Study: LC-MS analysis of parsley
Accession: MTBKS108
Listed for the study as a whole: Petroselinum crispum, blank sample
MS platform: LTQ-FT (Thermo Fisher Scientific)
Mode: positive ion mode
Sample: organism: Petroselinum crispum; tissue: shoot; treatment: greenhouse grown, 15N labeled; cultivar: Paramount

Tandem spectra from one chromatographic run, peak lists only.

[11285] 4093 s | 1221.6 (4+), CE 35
ProductMz  int
361.3      13
412.4      11
754.2      7
765.7      8
777.9      25
794.6      5
878.1      37
889.9      14
958.2      13
978.1      11
990.1      40
991.2      15
998.2      10
1050.5     6
1090.0     100
1091.1     10
1190.0     9
1194.5     9
1407.5     19
1429.2     18
1465.3     12
1490.5     59

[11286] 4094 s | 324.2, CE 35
ProductMz  int
212.1      3
268.2      100

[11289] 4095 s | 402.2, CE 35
ProductMz  int
141.1      6
146.1      10
151.0      6
173.1      5
205.2      5
207.2      7
241.2      5
267.3      8
272.0      11
277.3      5
284.2      5
295.2      5
307.0      5
311.0      8
339.0      12
340.4      100
344.3      7
355.7      5
366.9      19
383.5      15
384.2      50
385.0      76

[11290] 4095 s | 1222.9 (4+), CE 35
ProductMz  int
413.4      10
978.1      13
989.9      15
990.9      8
1062.4     8
1063.6     15
1090.0     23
1090.9     12
1176.2     24
1223.0     10
1269.1     17
1275.2     47
1312.9     8
1370.3     18
1408.9     20
1434.8     8
1442.6     51
1480.6     8
1485.6     11
1486.2     14
1491.9     100
1783.1     8

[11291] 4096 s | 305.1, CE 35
ProductMz  int
203.0      100
287.1      4

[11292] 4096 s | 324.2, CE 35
ProductMz  int
212.0      3
268.1      100

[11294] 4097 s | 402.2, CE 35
ProductMz  int
133.0      6
153.2      5
174.9      6
176.4      9
180.9      7
226.1      6
272.3      8
294.9      10
326.6      12
327.3      12
340.4      100
341.6      9
342.5      6
348.9      6
353.3      9
357.0      14
359.4      11
366.8      16
374.3      9
384.4      89
385.1      53
392.9      11

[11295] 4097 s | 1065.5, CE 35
ProductMz  int
865.2      2
867.3      7
933.3      2
964.5      5
1008.2     2
1029.3     49
1031.0     2
1047.3     100

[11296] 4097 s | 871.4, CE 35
ProductMz  int
587.4      6
619.3      16
673.4      3
691.4      11
709.3      100
733.4      3
817.4      4
835.4      6
853.4      3

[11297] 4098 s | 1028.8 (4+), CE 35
ProductMz  int
343.3      16
381.4      11
385.8      19
465.9      100
481.4      23
499.2      10
705.6      13
861.0      28
888.5      70
926.1      19
954.3      30
967.5      10
969.4      13
1011.3     20
1157.3     20
1168.5     37
1197.4     49
1526.1     87
1755.6     10

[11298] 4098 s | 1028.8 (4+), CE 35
ProductMz  int
602.4      56
667.3      30
769.2      32
771.2      27
824.7      32
866.7      74
870.8      100
889.0      21
957.6      38
981.9      19
1008.1     62
1100.8     53
1261.7     51
1496.1     37

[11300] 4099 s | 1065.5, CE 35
ProductMz  int
773.3      2
933.0      2
1001.2     3
1011.5     4
1029.3     50
1047.2     100

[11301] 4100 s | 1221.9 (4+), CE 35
ProductMz  int
561.1      10
654.0      11
778.1      14
878.0      20
879.0      18
889.8      33
978.0      19
990.1      48
1062.2     19
1089.8     87
1090.9     18
1124.7     20
1176.0     22
1222.0     57
1274.4     34
1369.1     14
1406.8     16
1440.7     13
1441.6     27
1478.8     19
1490.2     100
1491.3     18

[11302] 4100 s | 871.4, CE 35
ProductMz  int
587.5      4
619.4      18
673.4      3
691.4      7
709.4      100
817.4      6
835.6      4
853.2      4

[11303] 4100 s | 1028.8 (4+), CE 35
ProductMz  int
368.0      36
615.8      100
623.9      47
741.4      34
775.3      73
831.6      47
846.9      28
865.5      56
866.5      67
867.2      23
888.7      21
894.4      29
921.6      49
937.5      30
969.4      21
1011.3     23
1225.7     60
1281.9     87
1391.6     56

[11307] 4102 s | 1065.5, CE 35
ProductMz  int
867.4      3
933.4      3
961.4      2
1011.6     4
1029.4     38
1047.4     100

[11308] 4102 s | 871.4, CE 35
ProductMz  int
587.5      7
619.5      17
691.3      14
709.3      100
733.4      3
751.3      3
817.5      3
835.5      7
853.4      3

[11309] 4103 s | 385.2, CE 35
ProductMz  int
137.1      15
233.1      14
241.0      18
253.2      14
255.1      38
257.2      18
279.1      14
291.3      19
293.2      19
295.2      14
302.4      15
311.1      27
323.3      15
325.2      22
338.6      20
339.3      16
353.3      23
357.3      21
366.2      22
367.2      100
375.9      13
376.9      20

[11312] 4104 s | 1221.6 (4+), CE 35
ProductMz  int
878.0      21
890.1      19
990.0      54
1064.4     20
1090.0     66
1183.0     9
1268.9     15
1274.7     78
1287.1     12
1345.7     15
1369.5     14
1401.6     23
1407.9     37
1425.4     11
1436.6     9
1442.0     22
1475.7     9
1485.2     30
1486.0     18
1491.2     100
1491.9     32
1577.8     13

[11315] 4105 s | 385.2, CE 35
ProductMz  int
178.8      6
196.9      7
221.0      14
223.1      10
251.1      13
253.1      19
255.1      13
261.4      6
271.0      6
298.1      14
310.5      10
311.1      6
327.1      19
339.1      23
340.8      13
342.6      11
343.3      10
362.3      8
365.5      6
366.4      16
367.3      100
376.1      8

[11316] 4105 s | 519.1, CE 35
ProductMz  int
271.1      100
433.1      23
475.1      3
501.3      5

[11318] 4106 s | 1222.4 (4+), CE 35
ProductMz  int
766.1      18
861.3      12
878.0      14
890.0      21
977.9      19
989.9      23
1062.3     14
1090.0     24
1091.0     27
1222.1     21
1268.4     18
1273.9     19
1274.8     26
1370.2     11
1402.1     13
1407.8     25
1435.9     15
1441.8     13
1479.3     11
1485.0     15
1491.2     100
1773.6     13

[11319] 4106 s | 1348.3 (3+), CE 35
ProductMz  int
805.4      19
1045.5     15
1083.3     14
1090.9     12
1140.4     17
1176.3     11
1177.5     24
1198.1     11
1259.9     15
1276.2     14
1382.5     73
1383.2     88
1432.7     96
1433.6     18
1489.4     100
1490.1     39
1490.9     21
1632.8     53
1633.5     29
1637.0     16
1764.9     12
1818.1     16

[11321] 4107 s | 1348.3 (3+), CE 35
ProductMz  int
611.4      7
629.1      7
775.9      10
777.2      7
1045.2     13
1176.8     8
1178.3     6
1227.4     9
1276.3     5
1277.4     10
1333.7     5
1383.1     31
1383.8     12
1432.4     9
1433.0     33
1433.6     11
1490.0     100
1490.8     33
1633.1     57
1633.8     18
1634.6     9
1721.8     4

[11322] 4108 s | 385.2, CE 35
ProductMz  int
123.0      7
137.1      7
191.1      6
197.0      10
223.3      9
239.1      6
243.1      15
255.1      12
265.0      8
271.2      6
289.7      8
293.3      10
295.2      17
298.0      6
301.3      9
311.2      17
324.4      6
327.1      18
348.9      12
349.6      10
357.5      7
367.2      100

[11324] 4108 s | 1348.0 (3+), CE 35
ProductMz  int
611.2      8
777.0      12
1045.0     23
1138.6     10
1139.4     7
1177.3     17
1227.2     11
1228.1     7
1276.8     10
1277.4     17
1383.0     19
1383.7     55
1384.4     21
1433.4     69
1434.7     8
1435.7     6
1490.1     26
1490.8     100
1491.6     8
1633.7     92
1634.5     6
1766.0     6

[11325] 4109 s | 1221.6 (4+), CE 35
ProductMz  int
413.3      9
766.1      14
878.2      8
890.9      10
968.4      7
979.0      9
990.0      44
1063.4     10
1090.1     40
1221.8     39
1223.1     9
1269.1     8
1274.4     70
1370.6     9
1407.9     13
1483.4     10
1485.1     74
1486.0     24
1491.3     100
1492.6     8
1591.5     8
1889.6     9

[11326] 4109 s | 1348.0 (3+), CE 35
ProductMz  int
629.1      7
774.9      8
776.0      13
777.0      14
1044.4     11
1045.3     23
1138.5     10
1176.1     8
1197.8     9
1276.2     25
1277.3     18
1383.2     54
1384.3     14
1432.4     8
1433.0     46
1433.8     48
1488.9     9
1489.9     100
1490.7     78
1539.9     7
1633.1     82
1633.8     16

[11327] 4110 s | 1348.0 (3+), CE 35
ProductMz  int
611.4      6
628.1      5
629.2      6
777.1      16
1044.5     12
1045.7     6
1062.2     6
1089.0     9
1177.4     8
1304.7     5
1382.3     16
1383.0     9
1383.8     6
1432.6     29
1433.4     27
1434.1     6
1489.8     100
1490.7     18
1522.7     5
1624.0     10
1631.9     13
1632.9     44

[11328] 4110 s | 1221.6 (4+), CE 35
ProductMz  int
637.6      8
811.4      8
866.0      8
890.0      30
929.3      11
978.1      8
990.0      71
995.5      10
1061.8     8
1090.0     96
1090.9     16
1114.0     24
1222.0     100
1275.2     26
1370.4     11
1407.3     12
1441.8     23
1491.3     27
1567.0     9
1568.4     13
1628.3     7
1764.1     9

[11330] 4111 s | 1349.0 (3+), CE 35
ProductMz  int
629.0      5
776.8      19
1044.0     9
1045.2     14
1046.2     5
1091.9     5
1177.1     16
1178.3     6
1198.7     5
1227.5     10
1276.2     9
1277.2     16
1383.4     45
1384.2     13
1433.3     50
1434.2     23
1490.3     100
1491.1     55
1589.2     7
1633.2     37
1633.8     67
1707.4     5

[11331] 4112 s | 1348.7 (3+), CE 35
ProductMz  int
513.2      3
777.0      9
778.1      3
926.6      3
1043.9     13
1045.2     16
1138.5     4
1176.3     3
1177.3     11
1226.8     4
1276.1     10
1277.4     17
1382.9     59
1383.9     11
1432.5     14
1433.2     37
1434.3     4
1489.5     23
1490.4     100
1632.9     41
1633.6     44
1634.4     4

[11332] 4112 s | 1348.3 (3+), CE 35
ProductMz  int
583.6      9
776.0      18
777.2      18
1043.9     14
1045.1     17
1063.6     11
1138.3     19
1175.2     17
1176.7     25
1276.7     24
1277.4     10
1382.4     64
1383.3     55
1384.2     10
1432.3     26
1433.3     63
1489.5     100
1490.5     93
1631.8     11
1632.5     87
1633.4     58
1706.2     11

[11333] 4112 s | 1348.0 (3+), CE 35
ProductMz  int
611.5      10
805.5      31
874.2      14
1044.1     11
1045.3     17
1137.8     27
1176.5     17
1185.3     11
1197.1     32
1227.6     11
1260.5     33
1275.8     19
1277.9     12
1382.5     100
1432.8     10
1488.5     37
1489.3     17
1490.1     18
1624.1     15
1632.4     87
1633.3     55
1756.3     14

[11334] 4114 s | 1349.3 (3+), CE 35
ProductMz  int
777.2      10
875.2      6
1045.2     16
1046.3     4
1139.4     4
1176.4     5
1177.3     5
1227.6     10
1277.1     4
1278.1     6
1279.1     4
1383.5     26
1384.2     43
1432.8     5
1434.0     35
1434.8     4
1490.0     12
1491.1     100
1589.4     4
1633.9     65
1634.6     17
1766.0     9

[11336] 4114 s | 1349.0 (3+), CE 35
ProductMz  int
611.2      7
776.2      8
777.2      18
1044.2     13
1045.1     18
1091.2     7
1138.8     9
1177.2     10
1226.6     8
1276.1     7
1277.2     21
1383.0     51
1383.8     71
1433.0     27
1433.8     48
1490.0     68
1490.8     100
1491.6     11
1633.1     56
1633.9     92
1634.8     13
1765.2     9

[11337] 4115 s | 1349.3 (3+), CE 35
ProductMz  int
777.2      10
1045.1     19
1063.2     7
1139.0     14
1176.0     5
1177.6     10
1261.1     6
1277.4     28
1278.4     7
1383.5     60
1384.1     56
1384.9     15
1433.6     28
1434.2     50
1489.7     9
1490.7     68
1491.3     69
1492.3     5
1624.9     11
1633.4     18
1634.2     100
1635.3     7

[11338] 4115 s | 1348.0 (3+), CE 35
ProductMz  int
412.9      22
805.5      21
967.5      19
1017.2     13
1045.5     14
1131.7     20
1176.1     14
1247.5     21
1259.6     12
1382.4     22
1431.8     28
1433.0     43
1488.6     43
1489.4     100
1490.8     41
1492.5     17
1574.2     27
1632.2     13
1633.4     29
1634.2     19
1637.0     15
1764.3     16

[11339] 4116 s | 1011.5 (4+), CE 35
ProductMz  int
390.2      20
471.4      19
597.4      21
700.7      23
829.4      20
849.4      73
872.8      31
912.3      36
966.6      40
967.5      19
994.0      41
1089.0     41
1091.6     100
1093.3     36
1138.4     45
1140.5     44
1141.8     36
1178.8     22
1225.7     32
1227.7     21
1382.3     31
1390.3     34

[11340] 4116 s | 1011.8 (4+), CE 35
ProductMz  int
329.1      12
630.7      12
731.4      14
768.3      14
777.1      13
784.7      11
785.5      11
786.3      16
849.3      14
922.6      44
975.5      15
1078.7     13
1084.7     20
1089.0     20
1089.6     74
1091.3     100
1138.9     14
1141.7     48
1177.6     18
1227.0     56
1227.9     25
1259.0     11

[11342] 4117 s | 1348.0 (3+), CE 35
ProductMz  int
665.3      12
747.5      11
940.8      8
965.3      8
966.4      10
1045.3     9
1046.2     11
1062.3     9
1089.2     9
1177.4     23
1229.3     8
1276.3     10
1382.5     100
1383.3     21
1432.0     21
1432.7     47
1489.4     23
1490.3     6
1495.6     8
1539.6     11
1624.3     6
1632.5     29

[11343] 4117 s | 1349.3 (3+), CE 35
ProductMz  int
629.5      6
777.1      17
1045.2     25
1046.2     9
1090.1     7
1092.2     12
1139.2     9
1141.8     6
1177.0     7
1227.9     6
1276.8     14
1277.4     17
1278.3     14
1383.3     29
1384.0     54
1385.3     10
1433.1     26
1434.1     36
1490.5     52
1491.4     100
1633.5     29
1634.2     65

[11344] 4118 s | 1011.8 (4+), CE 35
ProductMz  int
495.0      19
735.3      15
777.1      26
922.7      31
930.7      16
993.6      30
1044.6     14
1088.6     36
1089.4     82
1090.4     30
1091.2     52
1091.9     18
1138.4     54
1139.0     20
1140.6     22
1141.7     30
1177.1     66
1226.3     100
1227.0     19
1227.9     27
1333.9     15
1383.2     23

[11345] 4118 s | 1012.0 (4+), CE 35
ProductMz  int
628.3      14
629.2      25
685.4      23
777.1      15
848.9      13
922.5      42
923.5      19
931.9      12
957.0      15
985.3      16
1027.6     13
1085.5     12
1089.6     86
1091.1     60
1091.7     90
1138.7     41
1140.5     16
1141.6     62
1177.6     37
1198.8     14
1227.1     100
1233.6     15

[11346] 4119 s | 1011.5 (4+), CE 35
ProductMz  int
611.2      18
700.3      17
763.1      18
795.4      29
831.3      18
871.6      16
922.8      38
992.4      18
993.4      81
1026.9     35
1084.7     15
1089.3     42
1091.8     15
1141.5     41
1158.6     23
1176.7     60
1177.8     33
1198.1     19
1215.8     24
1226.9     100
1227.9     35
1308.3     14

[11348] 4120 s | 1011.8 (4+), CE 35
ProductMz  int
629.2      14
741.2      11
743.6      12
871.3      11
912.9      18
922.5      10
931.4      10
945.3      11
947.5      16
993.8      31
994.5      24
1089.3     100
1091.0     80
1138.6     33
1141.6     42
1177.2     42
1198.3     21
1226.5     63
1227.2     25
1227.9     19
1233.3     12
1277.5     27

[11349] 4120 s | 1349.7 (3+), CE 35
ProductMz  int
777.3      12
1045.1     15
1046.5     17
1047.2     14
1090.6     9
1177.2     10
1228.2     15
1278.1     8
1383.6     43
1384.3     49
1385.3     10
1434.0     74
1435.1     24
1490.3     54
1491.6     100
1492.5     9
1493.2     8
1541.1     8
1625.7     9
1634.2     66
1634.9     30
1766.7     10

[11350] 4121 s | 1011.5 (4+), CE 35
ProductMz  int
776.0      18
827.0      22
872.3      26
880.7      24
921.3      25
922.0      27
923.2      30
931.0      28
1027.1     18
1043.5     16
1079.2     19
1089.1     34
1091.1     59
1138.3     41
1141.6     40
1176.9     100
1178.0     17
1197.9     41
1226.3     26
1227.0     31
1227.7     40
1383.5     27

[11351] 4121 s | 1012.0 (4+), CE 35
ProductMz  int
513.0      19
872.1      21
880.9      14
922.2      35
922.9      19
1085.4     14
1089.4     20
1091.1     60
1091.8     51
1138.8     34
1139.5     22
1141.1     18
1141.8     65
1177.1     18
1177.8     100
1198.1     14
1199.5     29
1226.5     25
1227.4     53
1277.2     19
1383.4     33
1384.3     40

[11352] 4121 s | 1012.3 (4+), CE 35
ProductMz  int
495.0      14
684.9      14
777.1      26
849.5      15
923.3      17
931.5      13
956.3      12
993.9      21
1044.8     14
1089.6     54
1090.5     43
1091.9     100
1092.7     16
1093.7     16
1139.4     45
1141.2     22
1176.9     16
1177.8     84
1180.3     18
1199.4     12
1227.5     45
1383.9     26

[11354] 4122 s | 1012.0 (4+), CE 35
ProductMz  int
776.1      13
777.3      17
786.4      10
921.8      27
922.6      27
959.5      10
994.3      21
1089.6     37
1091.0     38
1091.6     44
1092.2     28
1138.8     75
1140.8     17
1141.5     29
1177.4     100
1179.9     17
1181.2     17
1198.7     29
1227.3     55
1383.3     20
1384.1     14
1879.1     10

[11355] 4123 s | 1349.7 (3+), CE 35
ProductMz  int
776.8      10
1019.0     9
1027.8     7
1044.3     7
1046.1     12
1198.4     9
1228.3     11
1270.5     7
1276.4     7
1277.1     13
1279.4     12
1309.0     9
1384.6     60
1385.4     8
1434.3     48
1435.0     15
1490.5     25
1491.3     69
1625.3     14
1633.8     34
1634.6     100
1635.3     16

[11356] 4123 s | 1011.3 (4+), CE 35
ProductMz  int
645.6      30
686.3      29
699.4      39
707.8      42
762.4      48
776.0      20
799.5      19
813.7      21
835.5      31
848.5      69
849.6      20
921.6      21
992.5      59
995.9      36
1059.4     26
1091.0     100
1138.7     26
1176.9     64
1177.5     19
1180.3     53
1226.8     35
1383.7     39

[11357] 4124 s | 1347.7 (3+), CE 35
ProductMz  int
623.5      15
631.1      28
750.9      14
803.4      12
873.5      15
1141.5     45
1155.5     41
1185.8     59
1267.6     32
1303.8     22
1382.2     45
1382.8     100
1489.7     90
1632.3     17
1755.8     26

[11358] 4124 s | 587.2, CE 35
ProductMz  int
255.2      2
271.1      7
298.1      4
299.1      100
300.2      4
301.2      10
543.4      4
568.8      6
569.4      20

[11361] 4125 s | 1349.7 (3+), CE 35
ProductMz  int
611.2      12
777.0      11
777.7      9
1046.1     12
1090.3     10
1178.5     7
1277.6     12
1278.5     11
1333.9     13
1384.0     69
1384.9     14
1434.4     46
1435.2     12
1491.1     46
1491.8     47
1624.9     14
1626.0     8
1633.5     12
1634.6     100
1635.3     27
1758.0     13
1766.3     18

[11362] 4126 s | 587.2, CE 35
ProductMz  int
211.1      2
239.0      2
271.1      5
299.1      100
300.1      3
301.2      8
514.3      2
543.3      4
568.2      2
569.3      19

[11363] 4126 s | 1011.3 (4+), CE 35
ProductMz  int
392.0      38
427.3      21
568.9      24
595.8      55
619.1      21
685.7      23
701.4      28
776.8      39
777.5      24
845.5      77
862.6      32
870.8      37
922.4      100
925.5      45
946.7      22
1016.3     43
1056.5     26
1088.9     50
1090.5     27
1137.9     51
1141.2     58
1176.6     61

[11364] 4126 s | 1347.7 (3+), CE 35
ProductMz  int
477.9      17
600.5      45
804.4      11
805.4      49
967.9      19
1025.5     11
1044.4     58
1137.3     35
1159.4     39
1176.3     14
1184.4     14
1185.3     47
1198.5     38
1206.9     94
1261.5     100
1277.3     23
1383.0     14
1468.8     52
1488.1     30
1488.9     79
1489.5     59
1498.7     49

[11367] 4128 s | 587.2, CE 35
ProductMz  int
211.0      3
239.1      2
255.1      2
271.2      5
298.1      4
299.1      100
300.2      3
301.1      12
514.3      2
543.4      6
568.6      4
569.3      19

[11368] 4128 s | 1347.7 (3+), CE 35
ProductMz  int
649.5      34
759.2      23
787.3      31
804.4      43
967.3      37
1045.1     22
1176.3     53
1214.1     24
1249.3     34
1253.9     28
1259.9     27
1303.9     23
1308.2     22
1330.2     35
1381.8     24
1382.8     39
1432.2     32
1432.9     34
1489.1     37
1489.9     26
1626.0     24
1631.7     100

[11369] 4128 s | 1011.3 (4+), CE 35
ProductMz  int
350.3      47
494.7      25
543.9      28
672.4      38
700.3      76
796.0      68
814.9      57
836.7      56
848.5      51
886.5      100
921.8      88
925.1      20
931.2      35
964.7      66
965.3      46
993.6      86
1044.5     55
1091.1     61
1092.0     52
1142.4     30
1382.9     37
1384.2     81

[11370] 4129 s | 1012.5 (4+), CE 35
ProductMz  int
495.2      12
752.4      14
777.1      27
806.4      14
815.0      19
825.5      14
881.9      14
923.7      47
932.2      13
1091.4     55
1092.6     13
1093.4     17
1139.1     100
1140.0     33
1142.4     56
1178.0     69
1198.8     25
1200.0     23
1227.9     66
1261.3     37
1384.2     47
1386.7     15
